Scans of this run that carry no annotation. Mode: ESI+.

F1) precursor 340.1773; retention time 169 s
340.176 999
259.129 593
105.044 450
236.148 356
280.140 258
159.070 244
244.118 210
217.107 204
84.052 200
261.145 189
189.075 170
338.143 160
153.019 159
245.101 159
185.082 157
70.034 153
127.008 150
199.096 148
120.057 141
171.098 135
129.079 135
235.108 125
86.068 125
241.120 118
263.113 117
171.069 116
260.130 114
298.153 112
154.022 110
231.133 105
136.053 103
175.099 101
164.053 99
110.040 98
106.047 97
281.127 96

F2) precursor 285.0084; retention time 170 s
108.018 999
155.990 827
92.022 770
129.993 80
105.044 75
131.990 57
156.993 53
93.026 51
241.092 43
109.019 38
198.067 37
110.036 36
65.007 33
157.986 27
144.058 25
283.131 25
130.040 24
160.071 23
159.071 21
237.148 20

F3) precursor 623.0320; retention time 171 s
623.031 999
540.004 855
477.986 295
558.016 281
475.989 167
455.984 163
393.965 158
415.965 105
413.971 98
541.005 86
331.945 74
351.953 56
289.930 55
353.945 44
457.978 42
478.980 42
86.068 40
290.916 38
197.109 38
129.078 37
291.926 37

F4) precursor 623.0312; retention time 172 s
623.032 999
540.003 919
477.985 341
558.015 292
393.963 196
475.990 195
455.982 167
413.969 113
541.006 109
415.965 107
331.944 84
351.951 79
457.978 68
289.931 63
129.079 47
86.068 44
395.962 43
353.948 38
291.926 37

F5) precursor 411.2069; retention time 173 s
129.079 999
120.056 689
185.078 689
159.070 580
136.051 530
225.086 455
227.088 331
186.087 322
110.045 296
86.068 292
165.033 274
311.123 250
70.034 246
408.168 236
182.063 231
144.057 229
351.127 188
116.045 184
253.012 183
199.092 173
247.091 172
235.003 164
348.121 161
293.102 158
207.096 156
130.079 154
298.143 154
299.038 152
409.191 150
242.145 149
169.112 146
228.155 142
84.052 140
170.039 137
217.085 133
105.045 132

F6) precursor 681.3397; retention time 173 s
147.054 999
622.029 878
234.093 794
291.118 450
130.027 344
681.343 330
273.106 312
120.056 299
86.068 239
438.192 238
213.106 224
229.103 210
648.341 196
643.304 181
679.350 177
199.053 175
623.034 169
217.065 141
235.094 133
420.180 128
216.081 125
102.030 123
679.243 116
201.108 115
185.078 114
396.196 114
678.354 111
183.129 111
484.250 111
672.336 110
498.260 109
174.067 107
359.185 103
243.121 102
205.080 102
116.045 101

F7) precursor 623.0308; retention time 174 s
623.032 999
540.003 867
477.986 298
558.014 231
475.990 175
393.964 174
455.982 152
415.968 128
413.973 96
541.005 94
351.950 70
331.943 66
457.979 63
478.980 47
289.931 41
395.958 40
213.106 38

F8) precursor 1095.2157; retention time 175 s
1095.214 999
1051.227 131
1077.209 106
1052.234 69
1033.211 62
1092.570 55
877.172 52
1091.576 48
1034.219 46
859.152 45
1093.556 45
1007.239 44
815.172 42
1078.203 38
97.000 37
1053.247 34
989.228 34
219.035 33
1079.207 32
213.105 24
396.192 24
977.424 24
458.244 23
1093.429 22
185.078 21
201.021 20
816.184 19
333.073 19
373.043 18
513.282 18
545.280 18
963.197 18
334.074 17
585.316 17
199.086 17
310.161 17

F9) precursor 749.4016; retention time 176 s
656.349 999
656.850 761
657.351 353
159.091 183
749.400 132
657.855 114
242.097 84
185.072 84
274.172 74
224.086 70
187.090 67
647.344 66
564.302 66
535.795 61
702.377 59
564.807 52
157.076 48
160.094 47
70.034 47
647.841 46
747.382 42
536.292 39
424.248 33
452.244 33
129.079 31
703.376 30
155.061 29
648.346 27
268.153 25
555.796 24
86.066 24
284.146 24
410.194 24
658.358 23
186.085 22
175.099 21

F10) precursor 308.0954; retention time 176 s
188.993 999
235.002 924
216.990 914
253.013 321
148.017 229
207.005 180
189.996 100
236.005 82
217.993 80
179.008 79
190.989 53
164.981 44
218.988 44
254.016 44
237.000 43
160.996 38
264.137 37
174.022 33
176.014 30
308.097 25
161.981 23
163.996 22
179.993 21

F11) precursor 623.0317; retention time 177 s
623.032 999
540.004 788
477.985 278
558.014 258
475.991 178
393.964 158
455.982 140
415.967 107
413.971 107
541.004 98
331.943 64
351.951 60
289.929 50
457.980 48
129.079 41
353.950 40
373.955 39

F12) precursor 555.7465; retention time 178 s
260.089 999
159.071 427
237.109 321
157.055 251
261.092 169
130.041 81
421.180 63
298.107 62
173.109 61
187.067 49
245.079 48
213.107 43
238.111 42
185.075 36
129.079 36
456.230 35
116.045 34
186.090 33
547.834 31
86.070 31
262.098 30
449.172 30
491.250 30
144.058 29
213.071 29
440.209 29
160.072 29
378.162 27
418.164 27
102.029 26
282.127 25
120.055 25
439.710 24
215.123 24
170.041 24
70.035 24

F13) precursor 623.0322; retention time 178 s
623.031 999
540.004 781
477.986 351
558.015 249
393.964 166
475.988 164
455.983 148
415.965 106
413.969 96
331.942 74
541.006 71
289.930 65
351.951 62
478.982 47
457.975 45
129.078 44
373.957 44

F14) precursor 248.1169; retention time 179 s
159.063 999
109.075 155
160.065 100
88.977 94
127.088 82
105.043 70
118.039 58
161.059 51
104.975 50
75.992 47
91.026 42
122.001 41
67.023 39
146.037 38
130.039 31
141.048 29
132.057 28
99.052 27
97.074 24
107.060 22
144.061 22
179.086 22

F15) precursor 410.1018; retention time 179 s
146.038 999
192.046 456
369.247 127
185.080 120
159.068 116
147.041 114
160.054 112
120.055 105
136.052 80
105.043 71
188.052 71
325.151 68
129.078 63
110.047 51
86.067 51
186.086 48
127.009 47
128.057 44
132.058 40
408.228 38
237.125 38
84.051 37
97.000 36
372.196 36
130.026 33
234.999 32
70.034 31
214.066 29
193.048 29
146.071 28
209.095 28
158.087 27
116.046 27
309.118 27
144.058 26
192.089 26

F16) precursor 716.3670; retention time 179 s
716.366 999
428.282 598
129.078 503
297.181 456
260.185 444
386.132 262
289.073 158
169.077 155
429.283 149
284.111 142
185.077 116
200.121 109
213.106 105
141.080 99
86.068 99
174.039 91
183.128 75
242.135 75
213.071 69
243.154 67
146.041 66
159.071 64
201.107 64
120.056 63
430.290 63
439.165 59
543.317 59
387.136 58
261.186 56
315.194 54
84.051 54
70.035 50
201.069 50
226.100 48
412.214 48
130.080 44

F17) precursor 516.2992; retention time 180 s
120.056 999
185.076 741
129.078 702
86.067 670
116.045 503
136.051 362
159.070 352
186.089 335
235.003 326
110.046 310
215.121 286
84.053 283
187.126 283
356.100 267
213.106 257
270.166 221
188.054 207
239.099 204
267.093 200
157.113 197
185.109 187
171.129 183
70.036 182
240.104 179
130.040 168
146.038 167
205.078 165
72.051 157
513.194 151
187.089 148
298.167 145
253.016 142
212.118 138
242.024 135
183.134 133
169.115 131

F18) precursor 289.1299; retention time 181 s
144.058 999
159.071 454
130.026 378
185.089 356
156.059 311
285.126 292
84.016 255
225.086 233
168.061 209
142.042 166
227.101 131
145.061 108
132.057 106
273.123 97
271.097 64
251.103 60
270.101 58
169.062 55
286.129 54
160.074 48
157.061 48
143.048 43
176.074 40
186.091 39
226.088 39
161.086 36
199.078 34
228.180 32
223.070 32
173.088 32
147.054 31
158.074 30
287.165 24
183.072 22
105.044 22
129.045 21

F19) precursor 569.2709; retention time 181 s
388.191 999
159.070 486
298.107 315
242.078 292
389.192 243
136.052 223
316.118 219
214.081 195
479.188 174
157.055 86
260.089 83
371.165 77
204.117 76
187.068 73
86.068 66
129.079 63
249.146 62
213.106 61
299.110 56
160.073 53
280.094 52
451.191 48
480.194 47
322.144 45
546.263 37
277.138 35
243.081 35
116.046 32
372.166 32
370.181 31
547.267 31
215.084 30
390.197 30
84.053 28
317.122 28
261.092 26

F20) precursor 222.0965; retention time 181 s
105.043 999
208.043 207
103.027 125
193.018 114
79.025 92
211.030 71
132.044 68
106.047 61
131.039 37
204.084 35
93.028 31
189.051 31
193.060 31
105.021 27
132.986 24
156.055 23
182.067 22
123.027 22
119.059 21

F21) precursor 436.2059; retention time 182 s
162.001 999
187.096 322
115.992 294
143.989 274
290.130 134
361.169 84
163.005 80
111.091 75
69.039 57
84.016 55
188.100 52
130.026 45
142.009 41
129.042 39
163.999 34
86.961 32
170.007 32
362.173 30
86.068 28
183.131 26
129.078 26
144.991 24
75.992 24
291.137 24
233.045 22

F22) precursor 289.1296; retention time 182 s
144.058 999
159.071 484
185.088 449
130.026 424
285.126 391
156.059 348
84.016 333
130.040 323
225.084 310
168.061 242
142.043 182
273.125 151
132.057 144
145.061 114
105.042 113
227.103 109
287.166 88
270.102 87
251.101 79
199.078 79
169.063 79
158.074 78
271.091 71
143.049 58
258.099 51
173.087 49
198.071 47
186.093 46
91.028 44
257.095 39
157.068 37
170.064 37
184.057 37
176.076 36
287.127 35
175.068 34

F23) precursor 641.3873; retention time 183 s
415.212 999
284.112 476
416.215 259
155.060 244
243.120 155
187.052 88
199.163 79
256.116 78
397.201 76
285.117 73
261.131 70
70.034 70
302.122 68
318.154 67
227.161 62
86.067 60
417.219 41
120.056 40
159.057 38
197.110 36
129.077 34
127.063 33
136.052 30
185.079 28
228.163 25
213.107 25
244.118 24
300.144 23
369.207 23
215.122 20
183.130 20

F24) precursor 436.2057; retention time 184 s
162.001 999
187.097 419
143.989 287
115.991 265
290.130 128
163.003 76
111.091 74
361.172 69
130.026 57
163.998 54
69.039 49
142.009 46
188.099 43
145.038 40
307.156 40
170.007 35
84.016 35
159.069 35
120.056 26
179.029 26
291.138 25
86.961 24
105.043 24
129.044 23
86.067 23
116.995 22
185.078 21
116.045 21

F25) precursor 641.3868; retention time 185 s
415.211 999
120.057 465
86.069 346
284.109 339
129.077 334
155.061 287
416.213 252
213.107 223
186.085 182
213.137 182
70.035 180
185.077 180
166.064 176
110.044 168
243.120 167
227.157 164
197.110 161
226.104 159
136.054 149
300.143 141
302.125 139
159.067 138
187.050 138
639.332 138
212.085 134
229.134 126
199.162 125
183.130 124
578.194 122
116.044 121
175.097 121
195.093 116
173.108 114
378.152 111
597.276 110
638.334 109

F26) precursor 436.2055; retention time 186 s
159.063 999
179.029 301
287.130 289
162.001 265
202.108 224
359.155 153
127.088 149
160.066 99
233.044 91
75.992 55
143.989 52
130.026 49
288.131 44
115.991 42
129.042 40
161.060 37
99.053 37
184.097 35
360.158 32
109.076 30
84.016 27
185.080 26
187.034 25
142.010 25
305.141 25
203.112 22

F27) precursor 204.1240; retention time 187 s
159.062 999
88.977 156
109.075 112
160.065 57
97.073 39
161.058 28
67.023 24
107.059 23
99.054 23

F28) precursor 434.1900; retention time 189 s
159.063 999
162.001 236
127.087 187
287.129 182
179.029 176
202.109 155
160.066 99
75.991 77
359.157 73
233.044 56
184.097 55
99.054 53
142.008 52
84.015 49
130.027 48
109.075 40
161.059 40
129.042 37
187.036 36
86.069 36
170.006 31
143.989 30
115.991 28
97.074 26
105.043 25
288.132 25
203.112 24
129.077 24
180.031 21

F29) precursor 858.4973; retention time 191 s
858.494 999
521.270 555
329.173 404
238.070 381
311.162 312
442.255 303
612.374 238
424.243 180
424.216 153
377.166 135
522.271 134
856.442 129
252.122 122
183.129 121
425.229 121
171.091 118
339.190 117
159.067 116
414.258 114
399.211 113
357.211 113
129.079 110
185.078 110
499.276 107
227.157 105
127.086 102
385.156 101
72.049 99
258.129 97
327.160 97
584.376 95
728.400 95
197.114 94
169.111 93
216.081 93
855.473 92

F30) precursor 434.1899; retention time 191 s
159.064 999
179.028 355
127.086 335
348.206 296
170.022 280
287.126 254
105.042 246
185.079 218
162.002 213
235.001 211
144.058 187
305.126 181
129.077 171
202.108 164
216.992 145
84.014 140
110.045 122
129.042 121
86.069 117
268.059 110
254.131 105
127.007 104
75.992 104
175.099 102
253.016 100
116.044 98
271.105 94
388.213 89
360.151 87
130.044 87
163.057 86
187.095 86
171.095 83
359.159 82
136.053 82
143.990 80

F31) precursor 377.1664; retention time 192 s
159.062 999
360.183 249
122.002 174
127.087 157
105.044 123
160.066 121
84.015 116
188.018 94
248.121 73
130.026 66
185.078 60
142.010 59
361.187 50
161.058 44
202.111 36
186.086 35
109.077 34
104.973 34
120.056 31
75.990 30
86.067 29
334.167 28
144.058 25
234.030 24
230.080 23
236.134 23
127.007 22
123.999 20

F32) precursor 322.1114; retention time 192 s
235.002 999
188.993 957
216.990 942
253.013 390
148.017 200
207.005 136
217.993 100
189.996 95
179.009 77
236.005 75
164.981 43
254.017 40
190.992 39
176.015 37
322.111 35
218.990 31
253.094 30
237.002 29
179.992 29
160.996 28
208.008 26
174.023 21

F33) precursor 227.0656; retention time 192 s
167.040 999
185.052 487
140.027 153
105.042 92
168.042 61
186.056 45
227.069 37
213.050 31

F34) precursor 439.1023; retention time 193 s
235.001 999
253.013 487
188.993 438
216.990 392
105.044 256
236.004 235
374.153 140
159.068 121
146.037 115
188.052 113
313.131 111
209.081 100
86.067 99
207.005 96
184.070 91
121.060 88
127.007 88
436.221 87
356.143 86
436.168 83
185.079 82
130.042 81
338.128 81
382.126 79
110.044 78
353.180 76
192.003 75
260.040 75
129.081 74
161.055 69
186.081 67
437.260 66
253.151 64
292.094 63
381.123 62
174.028 61

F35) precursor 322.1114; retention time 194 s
235.002 999
188.993 843
216.990 835
253.013 377
148.017 183
207.005 155
217.993 88
236.005 81
189.996 80
179.007 57
237.000 47
164.981 40
218.987 38
254.016 31
322.111 30
174.022 30
190.990 28
160.997 27
176.014 25
255.012 22
149.021 21

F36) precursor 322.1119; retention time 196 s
235.001 999
188.993 832
216.990 699
253.012 332
266.114 240
148.020 160
159.071 149
207.005 140
105.043 136
189.995 98
285.146 96
130.041 90
127.007 81
225.091 70
136.996 62
144.061 58
163.065 57
174.023 53
213.112 50
320.167 49
264.136 48
247.059 47
149.021 46
236.005 46
212.104 45
190.989 45
84.053 43
214.079 43
223.106 43
184.070 42
186.079 42
187.094 42
133.052 42
107.060 41
149.052 41
121.003 40

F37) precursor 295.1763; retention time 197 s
295.176 999
151.065 581
133.052 407
161.049 219
179.062 189
152.067 95
259.130 58
204.060 53
105.043 51
206.100 48
233.055 47
211.114 43
277.162 42
251.067 41
234.098 38
109.074 37
130.037 36
206.063 33
207.104 32
136.055 31
221.146 30
134.055 28
205.062 28
223.141 28
293.160 27
213.073 26
293.210 26
148.054 26
278.110 26
195.075 25
120.054 24
121.075 24
180.068 23
223.070 22
254.118 22
110.044 21

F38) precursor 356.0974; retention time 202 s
188.993 999
235.002 984
216.990 877
253.014 357
148.017 176
207.005 143
217.993 103
236.006 102
189.997 85
179.008 68
105.043 39
164.980 38
190.990 36
218.989 32
254.018 29
237.000 27
356.094 26
319.109 25
163.996 24
160.996 23
277.084 20
250.119 20

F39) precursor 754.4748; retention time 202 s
415.211 999
284.112 237
416.217 223
528.301 156
199.166 154
227.158 126
243.115 89
754.473 80
397.201 72
155.059 69
261.133 68
187.051 54
285.116 52
235.099 51
213.108 48
302.119 45
268.148 43
217.082 42
369.202 40
129.078 39
211.128 38
229.106 38
183.131 37
529.303 36
86.067 35
589.278 34
159.066 33
186.091 33
199.092 33
318.154 31
595.380 31
437.310 30
718.076 30
287.062 28
622.036 28
207.096 27

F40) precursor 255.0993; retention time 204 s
185.087 999
110.034 611
213.084 466
138.032 248
186.092 136
214.089 109
144.022 95
209.088 83
84.016 70
210.077 68
168.056 64
155.050 62
184.056 61
170.078 60
130.026 54
143.065 50
182.074 49
105.044 47
111.038 45
195.069 44
81.005 40
167.054 36
227.101 36
119.061 36
227.077 32
91.025 32
123.057 31
156.057 27
145.077 27
211.108 26
135.055 26
131.066 24
245.085 24
169.070 24
147.098 23
180.056 23

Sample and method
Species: Xerocomus spadiceus
MS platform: impact HD
Sample: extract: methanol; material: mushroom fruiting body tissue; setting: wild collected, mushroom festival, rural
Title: Mount Pisgah Mushrooms 2019 Samples
Tags: Mushrooms, Mount Pisgah
Repository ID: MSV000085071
